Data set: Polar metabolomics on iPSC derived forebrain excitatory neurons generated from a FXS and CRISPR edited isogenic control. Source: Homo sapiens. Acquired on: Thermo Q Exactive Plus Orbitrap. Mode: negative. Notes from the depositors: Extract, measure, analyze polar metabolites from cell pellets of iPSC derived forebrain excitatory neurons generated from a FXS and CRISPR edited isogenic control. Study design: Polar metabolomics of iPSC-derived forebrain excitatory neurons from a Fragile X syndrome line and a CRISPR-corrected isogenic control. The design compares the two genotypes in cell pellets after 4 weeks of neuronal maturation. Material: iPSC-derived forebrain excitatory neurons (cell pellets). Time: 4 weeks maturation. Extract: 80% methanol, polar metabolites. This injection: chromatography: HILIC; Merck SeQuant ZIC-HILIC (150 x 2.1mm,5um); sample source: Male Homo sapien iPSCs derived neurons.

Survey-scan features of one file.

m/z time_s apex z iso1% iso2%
85.028 576 2.2e5 - - -
157.013 576 8.8e4 - - -
140.005 576 6.2e4 - - -
334.055 576 5.1e4 - - -
158.054 576 4.4e4 - - -
151.039 576 3.7e4 - - -
163.039 576 3.3e4 - - -
387.078 576 1.7e5 1 19 -
400.990 576 8.4e4 - - -
259.971 577 2.2e5 - - -
394.068 577 1.9e5 - - -
72.992 577 1.4e5 - - -
163.024 577 1.4e5 - - -
209.030 577 8.5e4 - - -
297.956 577 5.8e4 - - -
141.008 577 4.1e4 - - -
151.075 577 3.4e4 - - -
126.019 577 3.3e4 - - -
314.958 577 6.2e4 - - -
332.969 577 3.4e4 - - -
298.998 579 1.1e5 - - -
357.948 579 1.0e5 - - -
411.024 579 7.9e4 - - -
261.029 579 7.1e4 - - -
259.013 579 5.9e4 - - -
266.088 579 5.4e4 - - -
377.922 579 3.9e4 - - -
335.966 579 6.3e4 - - -
229.012 580 1.3e5 - - -
167.001 580 6.3e4 - - -
98.035 580 5.7e4 - - -
421.066 580 4.4e4 1 13 -
122.975 580 3.7e4 - - -
96.959 581 1.8e5 - - -
152.001 581 8.4e4 - - -
194.935 581 6.5e4 - - -
149.035 581 5.6e4 - - -
672.939 581 4.6e4 - - -
106.980 581 3.4e4 - - -
219.978 583 1.6e5 - - -
433.943 583 5.4e4 - - -
119.034 583 4.2e4 - - -
479.870 583 3.8e4 - - -
574.962 583 3.6e4 - - -
531.920 584 5.6e4 - - -
475.990 584 3.3e4 - - -
118.950 586 1.1e5 - - -
280.036 586 5.7e4 - - -
158.081 586 4.4e4 - - -
158.126 586 3.6e4 - - -
457.889 586 1.1e5 1 21 -
259.022 587 2.5e5 - - -
221.060 587 6.9e4 - - -
180.033 587 4.9e4 - - -
96.978 589 1.9e5 - - -
96.937 589 1.8e5 - - -
135.017 589 1.1e5 - - -
96.957 589 1.0e5 - - -
97.972 589 9.6e4 - - -
308.058 589 7.1e4 1 8 -
356.999 589 6.4e4 - - -
97.162 589 5.0e4 - - -
514.825 589 4.2e4 - - -
249.150 589 3.3e4 - - -
182.996 590 1.7e5 - - -
176.928 590 1.6e5 - - -
71.012 590 1.2e5 - - -
78.964 590 7.3e4 - - -
294.928 590 7.0e4 - - -
96.980 590 7.0e4 - - -
136.961 590 6.3e4 - - -
79.962 590 5.8e4 - - -
416.851 590 5.6e4 - - -
189.003 590 5.2e4 - - -
194.858 590 4.9e4 - - -
78.955 592 2.3e5 - - -
194.937 592 1.7e5 - - -
78.951 592 1.2e5 - - -
96.976 592 9.3e4 - - -
78.980 592 8.0e4 - - -
277.033 592 6.1e4 - - -
177.939 592 5.9e4 - - -
104.024 592 5.2e4 - - -
103.039 592 4.1e4 - - -
117.074 592 3.8e4 - - -
98.965 592 3.8e4 - - -
398.956 592 3.3e4 - - -
398.886 592 4.8e4 - - -
488.878 593 1.6e5 - - -
194.938 593 1.4e5 - - -
316.869 593 1.2e5 - - -
586.855 593 6.0e4 - - -
192.066 593 5.3e4 - - -
220.083 593 4.2e4 - - -
151.075 593 4.1e4 - - -
222.078 593 4.0e4 - - -
189.041 593 4.0e4 - - -
129.038 593 3.7e4 - - -
238.084 593 3.7e4 - - -
317.058 593 1.0e5 - - -
510.861 594 4.8e4 - - -
218.104 594 4.2e4 - - -
280.068 594 3.6e4 - - -
94.003 596 1.4e5 - - -
225.061 596 1.2e5 - - -
168.990 596 1.0e5 - - -
177.041 596 8.3e4 - - -
302.065 596 6.9e4 - - -
98.035 596 6.1e4 - - -
135.970 596 5.3e4 - - -
84.019 596 4.0e4 - - -
198.917 597 1.5e5 - - -
610.800 597 1.1e5 - - -
176.943 597 1.1e5 - - -
165.018 597 1.1e5 - - -
125.023 597 1.0e5 - - -
436.828 597 1.0e5 - - -
76.003 597 7.9e4 - - -
141.018 597 5.2e4 - - -
534.805 597 5.1e4 - - -
298.859 597 4.3e4 - - -
100.003 597 4.2e4 - - -
526.824 598 4.4e4 - - -
289.033 599 5.5e4 - - -
412.883 600 2.0e5 - - -
137.939 600 1.3e5 - - -
203.093 600 1.2e5 - - -
174.078 600 1.2e5 - - -
255.100 600 9.6e4 - - -
205.072 600 9.1e4 - - -
194.937 600 8.5e4 - - -
218.068 600 6.6e4 - - -
140.045 600 6.5e4 - - -
217.073 600 6.1e4 - - -
428.847 600 5.8e4 - - -
165.040 600 5.6e4 - - -
117.045 600 5.5e4 - - -
190.061 600 5.4e4 - - -
282.111 600 5.4e4 - - -
266.116 600 4.6e4 - - -
212.057 600 4.4e4 - - -
95.060 600 4.1e4 - - -
234.099 600 4.0e4 - - -
135.019 600 3.9e4 - - -
153.030 600 3.8e4 - - -
280.095 600 3.7e4 - - -
186.066 600 3.6e4 - - -
257.079 600 3.4e4 - - -
229.072 600 3.3e4 - - -
197.083 600 3.3e4 - - -
412.870 602 1.0e5 1 24 -
513.823 602 4.5e4 - - -
90.932 602 3.3e4 - - -
130.929 603 5.6e4 - - -
103.998 603 5.1e4 - - -
319.044 603 3.4e4 - - -
176.929 605 5.0e4 - - -
423.162 605 4.9e4 - - -
259.013 605 4.0e4 - - -
78.980 605 4.0e4 - - -
151.039 605 3.9e4 - - -
560.141 605 3.5e4 1 45 -
170.996 606 2.4e5 - - -
96.965 606 1.8e5 - - -
263.475 606 5.3e4 - - -
527.957 607 1.4e5 1 23 -
184.001 607 9.8e4 - - -
189.041 607 4.0e4 - - -
94.037 607 3.9e4 - - -
421.066 608 9.9e4 1 17 -
173.046 609 2.5e5 - - -
119.024 609 2.4e5 - - -
207.014 609 2.2e5 - - -
146.035 609 2.2e5 - - -
184.062 609 2.2e5 - - -
210.078 609 2.1e5 - - -
158.046 609 1.8e5 - - -
211.073 609 1.3e5 - - -
155.035 609 1.3e5 - - -
134.071 609 1.2e5 - - -
174.066 609 1.2e5 - - -
160.062 609 1.2e5 - - -
237.089 609 1.1e5 1 5 -
94.003 609 1.1e5 - - -
162.078 609 1.0e5 - - -
147.030 609 9.9e4 - - -
239.105 609 9.6e4 - - -
132.019 609 9.3e4 - - -
172.051 609 8.9e4 - - -
182.046 609 8.9e4 - - -
199.073 609 8.8e4 - - -
230.104 609 8.6e4 - - -
223.073 609 8.6e4 - - -
170.046 609 8.5e4 - - -
176.046 609 8.3e4 - - -
201.089 609 7.8e4 - - -
115.029 609 7.4e4 - - -
188.093 609 7.3e4 - - -
176.057 609 7.1e4 - - -
265.148 609 6.8e4 - - -
